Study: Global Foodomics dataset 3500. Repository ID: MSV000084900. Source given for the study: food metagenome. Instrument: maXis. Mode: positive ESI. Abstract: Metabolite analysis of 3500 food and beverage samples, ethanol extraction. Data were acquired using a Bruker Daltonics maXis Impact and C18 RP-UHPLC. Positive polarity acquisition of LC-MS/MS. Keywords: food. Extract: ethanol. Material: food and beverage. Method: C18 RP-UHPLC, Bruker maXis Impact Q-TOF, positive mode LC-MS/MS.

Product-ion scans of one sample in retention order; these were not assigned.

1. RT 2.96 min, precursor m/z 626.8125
#m/z (Th)  Relative intensity
626.8154  208
625.0396  75
624.0342  999
623.0338  385
616.2961  61
559.2686  156
542.0096  63
541.0114  110
462.2230  68
412.2196  68
284.1621  60
171.0774  212
163.1100  69
155.0800  61

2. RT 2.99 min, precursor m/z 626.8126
#m/z (Th)  Relative intensity
626.8110  251
625.0339  166
624.0336  999
623.0304  503
559.2706  114
542.0080  108
541.0100  141
462.2157  62
301.1867  67
284.1623  130
283.1381  61
171.0778  225
145.0983  75
128.0704  77

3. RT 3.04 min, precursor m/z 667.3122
#m/z (Th)  Relative intensity
667.3133  467
623.0348  145
622.0292  999
502.2698  92
457.1746  73
440.1547  93
439.1669  100
340.2021  72
339.2048  364
329.1170  137
211.1434  162
183.1496  221
166.0559  137
101.0712  75

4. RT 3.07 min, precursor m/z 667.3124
#m/z (Th)  Relative intensity
667.3110  155
623.0292  143
622.0292  999
439.1641  55
340.2043  56
339.2046  161
329.1118  65
211.1469  69
183.1483  102
171.0742  44
166.0567  65
145.0976  40
129.1031  96
101.0696  42

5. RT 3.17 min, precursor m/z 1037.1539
#m/z (Th)  Relative intensity
1037.1537  779
946.4475  139
945.9440  226
945.4463  258
852.4058  153
557.2693  196
486.2317  503
416.1983  257
415.1963  999
359.1774  180
358.1731  770
341.1500  195
226.1195  321
169.0997  280

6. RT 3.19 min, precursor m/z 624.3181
#m/z (Th)  Relative intensity
622.0296  999
558.0185  37
541.0096  12
540.0063  105
477.9898  44
475.9963  22
455.9880  17
415.9740  14
413.9774  14
393.9713  21

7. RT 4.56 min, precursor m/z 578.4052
#m/z (Th)  Relative intensity
578.4081  999
561.4037  49
560.3921  95
255.2108  166
184.0741  53
161.1319  72
136.0759  75
129.1060  95
110.0712  88
86.0962  61

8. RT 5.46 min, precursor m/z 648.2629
#m/z (Th)  Relative intensity
648.2653  999
568.2410  80
567.7348  82
567.2413  184
487.2138  89
486.7168  89
486.2136  208
425.1147  106
405.1882  123
344.0839  98
337.1031  66
263.0606  118
163.0584  124
145.0488  93

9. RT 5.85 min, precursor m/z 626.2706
#m/z (Th)  Relative intensity
626.2665  25
624.0349  252
623.0323  999
622.0304  79
559.0192  38
542.0160  16
541.0094  112
540.0022  28
478.9911  26
477.9909  32
476.9988  32
393.9672  22
389.1013  18
354.1688  37

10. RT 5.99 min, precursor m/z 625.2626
#m/z (Th)  Relative intensity
625.2618  14
623.0320  243
622.0288  999
558.0169  45
541.0107  19
540.0058  116
477.9897  49
475.9922  31
455.9892  18
415.9732  19
413.9767  16
393.9712  26
331.9539  13

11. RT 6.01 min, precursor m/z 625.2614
#m/z (Th)  Relative intensity
623.0320  240
622.0287  999
558.0157  39
541.0115  17
540.0060  118
477.9909  41
475.9946  30
455.9886  25
415.9718  14
413.9771  17
393.9707  27
338.1079  16
337.1045  56
331.9544  16

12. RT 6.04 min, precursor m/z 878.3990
#m/z (Th)  Relative intensity
594.2654  10
593.2632  27
327.1402  26
326.1371  138
310.1322  21
309.1302  182
308.1269  999

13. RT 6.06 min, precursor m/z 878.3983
#m/z (Th)  Relative intensity
593.2632  16
327.1407  19
326.1371  111
310.1326  21
309.1297  183
308.1264  999

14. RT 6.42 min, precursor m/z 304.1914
#m/z (Th)  Relative intensity
302.3073  999
285.2976  42
284.2941  160
135.0426  93
88.0762  42

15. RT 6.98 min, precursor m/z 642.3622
#m/z (Th)  Relative intensity
606.3403  62
588.3252  65
559.3161  99
558.3195  421
540.3121  148
340.2956  261
339.2902  999
294.0744  80
220.0388  78
206.1035  97
188.0924  469
170.0818  62
152.0706  132
122.0597  74

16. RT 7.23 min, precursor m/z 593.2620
#m/z (Th)  Relative intensity
593.2637  999
337.2104  50
326.1340  113
322.2462  53
321.2429  342
308.1269  529
294.2292  60
293.2113  274
184.0735  188
104.1082  79

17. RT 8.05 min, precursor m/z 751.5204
#m/z (Th)  Relative intensity
751.5165  999
73.0316  44

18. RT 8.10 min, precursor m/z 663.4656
#m/z (Th)  Relative intensity
663.4636  999
623.0359  35
622.0294  211
184.0748  76
177.1126  28

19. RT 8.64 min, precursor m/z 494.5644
#m/z (Th)  Relative intensity
494.5659  999
494.4781  29

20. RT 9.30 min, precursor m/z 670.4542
#m/z (Th)  Relative intensity
670.4572  999
667.3995  46
623.0354  45
622.0317  128
447.2944  40
184.0778  66

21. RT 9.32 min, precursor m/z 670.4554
#m/z (Th)  Relative intensity
670.4529  999
622.0255  168
621.4163  53
575.5020  61
563.3667  47
505.3398  65
184.0732  96
117.0928  52

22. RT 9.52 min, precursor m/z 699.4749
#m/z (Th)  Relative intensity
699.4742  999
603.5347  64
599.5010  87
563.3790  49
505.3231  55
447.2934  39
389.2524  33
337.2725  31
264.2677  32
184.0737  60
175.1326  38
117.0902  51
93.0645  34

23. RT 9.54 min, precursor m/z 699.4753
#m/z (Th)  Relative intensity
699.4755  999
601.5112  68
599.5001  60
389.2540  47
337.2758  51
184.0732  84

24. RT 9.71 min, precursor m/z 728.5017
#m/z (Th)  Relative intensity
728.4959  999
621.4116  29
563.3828  23
505.3355  57
447.2923  37
389.2471  30
340.2982  26
339.2878  24
233.1802  41
184.0738  94
157.0980  31

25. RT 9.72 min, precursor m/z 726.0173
#m/z (Th)  Relative intensity
724.4885  423
621.4151  593
505.3358  999
447.2833  549
389.2506  593
361.2789  675
339.2924  500
331.2062  456
244.1634  417
233.1732  521
186.1301  631
175.1324  884
157.1009  653
99.0809  461

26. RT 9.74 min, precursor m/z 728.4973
#m/z (Th)  Relative intensity
728.4957  999
563.3713  29
505.3291  22
389.2608  43
339.2890  50
337.1088  45
233.1776  27
184.0744  55
157.1039  37
117.0914  29

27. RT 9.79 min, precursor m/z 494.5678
#m/z (Th)  Relative intensity
494.5670  999
270.3174  16
242.2864  15
184.0711  6

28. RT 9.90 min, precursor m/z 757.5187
#m/z (Th)  Relative intensity
757.5192  617
755.4613  32
741.5610  24
740.5635  27
679.4626  34
621.4158  18
563.3819  33
505.3369  25
389.2509  25
185.0780  73
184.0740  999
157.1238  18
125.0010  18
117.0918  23

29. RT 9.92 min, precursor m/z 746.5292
#m/z (Th)  Relative intensity
679.4676  68
606.5526  70
605.5507  158
604.5422  51
603.5300  91
563.3723  67
505.3369  119
447.2922  93
389.2525  55
233.1726  48
185.0780  65
184.0739  999
175.1338  94
117.0920  101

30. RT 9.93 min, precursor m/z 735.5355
#m/z (Th)  Relative intensity
733.4908  401
733.1561  391
732.8280  340
732.4661  450
572.5379  430
555.5239  304
554.5122  443
233.1735  388
203.0531  327
184.0742  999
175.1316  540
137.1090  336
117.0924  511
108.0877  595

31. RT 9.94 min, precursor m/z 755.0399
#m/z (Th)  Relative intensity
740.5581  50
621.4238  41
563.3677  33
505.3433  25
447.2895  38
389.2548  61
331.2070  31
233.1708  26
186.1214  23
185.0732  28
184.0743  999
175.1365  48
157.1020  31
117.0937  38

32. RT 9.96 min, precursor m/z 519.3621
#m/z (Th)  Relative intensity
519.3655  304
416.3595  76
370.3427  75
327.2920  203
326.2885  999
309.2610  102
270.3192  155
268.3012  349
206.0635  201
184.0743  458
166.0894  141
120.0831  156

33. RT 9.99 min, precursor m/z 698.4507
#m/z (Th)  Relative intensity
698.4533  578
638.4537  106
622.0257  90
600.5065  107
599.5061  289
597.4882  93
518.4916  96
516.4796  230
504.4882  73
337.2774  77
280.2630  122
263.2566  327
262.2538  999
250.2582  78

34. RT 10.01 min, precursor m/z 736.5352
#m/z (Th)  Relative intensity
736.5347  999
733.1530  17
184.0732  118

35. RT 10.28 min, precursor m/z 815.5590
#m/z (Th)  Relative intensity
815.5590  977
813.6224  24
812.6240  26
737.4951  23
679.4647  44
621.4158  51
563.3762  29
505.3366  41
447.2959  32
389.2474  23
185.0783  53
184.0747  999
175.1335  25
117.0918  41

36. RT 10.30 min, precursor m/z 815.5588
#m/z (Th)  Relative intensity
815.5600  999
812.6284  21
737.5005  25
680.4694  22
679.4631  29
621.4166  28
563.3762  36
447.2913  23
389.2507  25
337.1073  54
186.1247  31
185.0800  37
184.0743  657
175.1347  39

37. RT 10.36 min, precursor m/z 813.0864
#m/z (Th)  Relative intensity
810.5880  26
809.5571  32
756.1811  21
737.4975  28
679.4872  38
673.6064  22
621.4284  29
563.3786  40
447.2903  38
389.2524  30
186.1258  25
185.0805  29
184.0748  999
125.0004  32

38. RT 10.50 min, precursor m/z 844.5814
#m/z (Th)  Relative intensity
844.5778  999
795.5440  25
737.5006  23
680.4722  21
679.4582  26
660.5928  18
621.4180  37
563.3779  37
505.3356  41
447.2927  53
389.2491  36
184.0735  25
175.1324  19
117.0912  29

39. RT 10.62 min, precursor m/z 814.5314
#m/z (Th)  Relative intensity
814.5336  999
812.6299  32
812.0441  49
765.5018  43
761.5160  36
707.4501  40
674.6099  32
649.4047  32
591.3776  58
534.3354  32
185.0730  33
184.0736  519
87.0459  36

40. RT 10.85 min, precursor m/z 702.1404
#m/z (Th)  Relative intensity
702.1342  999
699.9918  111
699.9540  62
699.4881  176
699.4345  54
698.9855  509
698.4791  234
563.3818  53
447.2954  51
203.0530  187
184.0761  173
117.0947  76
108.0865  65

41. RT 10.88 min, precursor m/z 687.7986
#m/z (Th)  Relative intensity
687.7940  999
685.5060  46
685.4334  112
563.3745  49
505.3396  70
190.9016  51

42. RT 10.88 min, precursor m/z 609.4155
#m/z (Th)  Relative intensity
609.4105  999
607.5200  72
607.4067  40
447.2901  60
282.2802  47
108.0869  55
87.0447  41

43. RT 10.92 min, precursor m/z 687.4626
#m/z (Th)  Relative intensity
687.4612  999
685.5482  78
685.4360  152
684.4560  66

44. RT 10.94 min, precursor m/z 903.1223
#m/z (Th)  Relative intensity
903.1239  999
901.6140  53
795.5357  26
737.5014  28
679.4632  50
621.4174  26
601.5187  45
563.3823  23
505.3414  41
447.2983  34
389.2561  36
215.1483  24
157.1003  27
117.0879  25

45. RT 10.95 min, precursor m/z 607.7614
#m/z (Th)  Relative intensity
605.4156  398
605.0796  578
604.7489  421
563.3766  999
505.3358  829
496.3307  488
467.3073  521
447.2971  866
438.2881  421
389.2511  762
380.2515  473
331.2122  417
175.1340  412
117.0914  639

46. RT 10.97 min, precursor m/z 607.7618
#m/z (Th)  Relative intensity
605.4296  428
605.0729  438
505.3358  647
496.3232  395
448.3042  332
447.2903  999
409.7712  355
409.2677  554
389.2511  737
371.2421  259
157.1046  252

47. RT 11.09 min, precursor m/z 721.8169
#m/z (Th)  Relative intensity
721.8196  999
719.4620  63
685.4205  43
548.3587  44
409.2668  49
361.2717  48
117.0927  50

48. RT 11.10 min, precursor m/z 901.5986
#m/z (Th)  Relative intensity
901.5958  999
899.6102  59
879.1052  43
878.5860  29
823.5303  35
765.5034  63
707.4572  79
649.4136  42
591.3715  58
533.3379  43
475.2973  29
417.2567  37
229.1448  30
200.1216  46

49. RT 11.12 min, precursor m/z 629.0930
#m/z (Th)  Relative intensity
629.0932  999
621.4092  35
563.3798  41
505.3267  41
467.3132  28
448.3052  31
447.2893  76
409.2664  38
389.2464  50
380.2433  41
186.1248  27
175.1350  30
157.1185  26
117.0962  31

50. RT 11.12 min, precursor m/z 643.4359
#m/z (Th)  Relative intensity
643.4371  999
640.9110  65
640.4050  114
489.3145  37
331.2066  44

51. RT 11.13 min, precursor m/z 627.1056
#m/z (Th)  Relative intensity
625.0370  168
624.3770  118
624.1460  76
624.0337  999
623.0270  111
621.4116  130
563.3811  124
554.3709  80
542.0157  93
505.3405  83
447.2864  133
438.2731  113
389.2522  107
108.0896  118

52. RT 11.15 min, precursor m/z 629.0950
#m/z (Th)  Relative intensity
629.0931  999
621.4311  29
563.3798  29
505.3349  34
467.3117  29
447.2927  51
438.2841  31
409.2681  49
389.2582  50
380.2454  23
313.2017  30
233.1732  24
175.1349  23
117.0928  38

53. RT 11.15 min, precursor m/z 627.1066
#m/z (Th)  Relative intensity
625.0172  139
624.4214  151
624.1014  119
624.0346  999
621.4106  115
563.3755  134
542.0056  144
505.3386  124
467.3099  138
447.2971  134
438.2904  121
409.2682  164
389.2583  112
380.2435  105

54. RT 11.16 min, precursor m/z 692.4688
#m/z (Th)  Relative intensity
692.4672  999
505.3385  46
463.2907  41
446.2932  35

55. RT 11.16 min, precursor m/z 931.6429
#m/z (Th)  Relative intensity
931.6443  999
854.5933  22
853.6004  26
795.5562  24
737.4999  36
679.4589  41
621.4188  37
563.3752  36
505.3296  36
447.2948  30
244.1705  31
233.1759  21
157.1050  36
117.0902  39

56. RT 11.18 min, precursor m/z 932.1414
#m/z (Th)  Relative intensity
932.1472  999
930.6205  100
796.5568  28
795.5291  27
737.5070  33
679.4634  36
621.4185  34
577.5178  31
563.3846  38
506.3431  29
505.3377  41
447.2905  44
186.1217  38
175.1343  24

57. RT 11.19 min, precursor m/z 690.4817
#m/z (Th)  Relative intensity
687.7960  753
687.4594  999
505.3372  883
447.2905  637
446.2874  616
417.2659  534
409.7697  622
359.2243  561

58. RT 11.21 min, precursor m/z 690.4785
#m/z (Th)  Relative intensity
688.1222  451
687.7966  502
687.4542  999
475.3128  396

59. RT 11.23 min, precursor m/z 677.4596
#m/z (Th)  Relative intensity
677.4561  999
621.4282  57
607.4068  42
395.2499  73
337.1039  61

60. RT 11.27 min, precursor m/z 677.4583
#m/z (Th)  Relative intensity
677.4584  999
675.1892  65

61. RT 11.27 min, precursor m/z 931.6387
#m/z (Th)  Relative intensity
931.6327  999
929.1583  34
928.6346  31
928.1446  53
823.5371  30
795.5475  34
765.5011  44
737.5105  42
707.4604  38
649.4158  59
591.3762  38
533.3323  33
475.2913  40
215.1432  41

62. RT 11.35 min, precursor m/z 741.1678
#m/z (Th)  Relative intensity
741.1683  999
737.4890  82
687.8078  53
599.5064  82

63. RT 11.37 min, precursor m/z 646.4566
#m/z (Th)  Relative intensity
643.4340  698
621.4186  552
563.3716  406
505.3303  440
496.3274  569
467.3110  569
447.2910  383
438.2811  515
409.7650  383
409.2657  521
389.2523  999
337.1058  362
313.2003  366
186.1279  515

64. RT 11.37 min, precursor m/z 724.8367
#m/z (Th)  Relative intensity
721.8207  255
686.4529  184
685.4418  519
561.5001  172
560.5026  999
497.3290  188
175.1375  178

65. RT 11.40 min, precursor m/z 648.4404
#m/z (Th)  Relative intensity
648.4401  999
621.4268  24
563.3858  23
554.3743  20
505.3323  31
467.3142  28
447.2932  58
438.2909  43
409.7722  20
409.2629  43
389.2584  33
337.1019  23
313.1993  24
117.0913  23

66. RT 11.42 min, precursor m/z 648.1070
#m/z (Th)  Relative intensity
648.1063  999
621.4233  19
505.3375  33
496.3297  18
467.3065  33
447.2949  31
438.2944  34
409.7682  28
409.2714  20
389.2440  19
380.2469  41
371.2380  18
337.1070  30
313.2013  33

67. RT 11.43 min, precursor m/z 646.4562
#m/z (Th)  Relative intensity
644.1084  473
622.4274  445
621.4196  999
563.3801  888
525.3516  418
505.3292  597
496.3375  427
447.2946  823
409.2715  680
389.2540  575
342.2217  442
331.2123  439
233.1775  405
117.0902  551

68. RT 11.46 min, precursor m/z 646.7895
#m/z (Th)  Relative intensity
643.7699  770
643.4382  762
632.4316  999
621.4216  683
505.3327  928
467.3099  736
447.2939  819
438.2929  695
409.7679  646
409.2689  879
389.2518  811
380.2458  590
351.7276  642
117.0905  579

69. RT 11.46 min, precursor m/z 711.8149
#m/z (Th)  Relative intensity
711.8153  999
417.2613  37

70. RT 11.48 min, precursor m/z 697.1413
#m/z (Th)  Relative intensity
697.1382  999
505.3400  42
467.3141  44
453.2971  39

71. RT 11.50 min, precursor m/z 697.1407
#m/z (Th)  Relative intensity
697.1396  999
569.3757  47
505.3487  45
438.2835  31
172.1077  40

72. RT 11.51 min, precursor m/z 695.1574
#m/z (Th)  Relative intensity
692.7927  794
692.4690  776
692.1234  999
467.8107  397
409.2705  506
117.0913  516

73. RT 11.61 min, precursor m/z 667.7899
#m/z (Th)  Relative intensity
667.7866  999
652.1105  31
651.7695  25
646.5773  28
621.4156  46
563.3807  24
525.8551  34
496.3318  51
481.3065  24
467.3136  29
438.2873  45
389.2509  27
371.2422  26
87.0432  28

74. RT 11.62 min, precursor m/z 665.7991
#m/z (Th)  Relative intensity
663.4638  777
662.7659  639
651.7681  382
621.4097  528
506.3437  364
505.3351  581
496.8330  404
496.3398  475
467.3104  746
447.2921  999
438.2876  746
389.2549  377
313.1976  395
157.1039  369

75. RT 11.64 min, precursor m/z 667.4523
#m/z (Th)  Relative intensity
667.4532  999
651.4366  23
621.4254  27
563.3768  31
505.3401  16
496.8341  17
496.3321  29
467.3092  31
447.2909  32
417.2419  18
409.7670  16
409.2733  28
389.2489  24
331.2130  18

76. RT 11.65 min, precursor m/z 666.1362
#m/z (Th)  Relative intensity
663.4642  644
663.1202  625
662.7870  833
646.5955  668
621.4160  899
563.3821  866
496.3240  701
467.3063  885
447.2897  909
438.7879  743
438.2969  663
389.2526  999
380.2473  616
244.1672  611

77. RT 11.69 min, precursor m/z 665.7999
#m/z (Th)  Relative intensity
663.4554  833
663.1282  521
662.7875  551
621.4248  946
563.3831  481
505.3354  999
496.3318  441
467.3118  690
447.2946  936
438.2879  797
409.2666  408
380.2484  411
331.2137  411
233.1776  465

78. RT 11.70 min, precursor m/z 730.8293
#m/z (Th)  Relative intensity
730.8273  999
728.8151  71
728.4843  163
727.9701  130
727.8147  66
727.4686  148
686.4368  95
409.2554  65
389.2360  67

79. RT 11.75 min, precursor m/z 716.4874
#m/z (Th)  Relative intensity
716.4865  999
667.7842  63
409.2729  44

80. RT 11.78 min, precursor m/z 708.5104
#m/z (Th)  Relative intensity
708.5141  37
665.4612  112
664.4555  440
663.4534  999
609.3963  83
608.3941  438
607.3915  983
553.3377  59
552.3322  386
551.3297  779
496.2705  203
495.2661  628
495.2047  38
439.2034  103

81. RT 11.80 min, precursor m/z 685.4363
#m/z (Th)  Relative intensity
685.4363  999
609.3993  6

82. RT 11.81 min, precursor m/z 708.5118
#m/z (Th)  Relative intensity
665.4617  92
664.4580  447
663.4542  865
609.3981  71
608.3949  443
607.3915  999
553.3373  72
552.3329  320
551.3301  978
497.2766  40
496.2667  220
495.2678  593
440.2067  27
439.2037  114

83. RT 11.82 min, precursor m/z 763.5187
#m/z (Th)  Relative intensity
759.8370  19
663.4462  26
551.3261  24
495.2649  16
102.0751  45
101.0715  999
100.1099  19
98.0729  19
59.0625  25

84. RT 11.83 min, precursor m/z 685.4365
#m/z (Th)  Relative intensity
685.4360  999
553.3383  6

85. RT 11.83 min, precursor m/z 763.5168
#m/z (Th)  Relative intensity
102.0711  52
101.0721  999

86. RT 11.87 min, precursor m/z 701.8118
#m/z (Th)  Relative intensity
701.8107  999
699.5786  79
699.4553  73
698.9553  91
698.4420  102

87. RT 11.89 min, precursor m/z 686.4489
#m/z (Th)  Relative intensity
686.4471  999
684.4390  36
683.4345  29
671.1152  36
583.3933  31
568.3774  31
563.3766  29
534.3405  28
481.8096  36
452.7874  45
423.2600  44
417.2448  58
409.2744  30
380.2525  37

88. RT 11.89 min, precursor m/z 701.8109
#m/z (Th)  Relative intensity
701.8104  999
698.9520  99
496.3398  47
371.2456  46

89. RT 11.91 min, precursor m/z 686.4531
#m/z (Th)  Relative intensity
686.4478  999
679.4623  53
671.4642  32
671.1188  39
505.3400  30
481.3102  42
475.2828  34
467.8093  29
467.3155  36
452.2813  30
423.2716  37
394.2466  46
389.2526  41
313.2019  29

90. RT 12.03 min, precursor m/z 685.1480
#m/z (Th)  Relative intensity
683.4390  496
683.1377  426
682.4653  676
682.1279  554
496.3300  668
467.8112  492
447.2949  999
438.2900  500
389.2449  474
380.7538  466
380.2462  514
313.1964  525
186.1230  441
117.0926  500

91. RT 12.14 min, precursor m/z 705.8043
#m/z (Th)  Relative intensity
705.7985  999
690.1254  106
641.5054  69
607.3809  51
551.3285  96
510.3206  49
481.3034  49
452.2820  48
423.2664  90
394.2409  61
87.0451  65
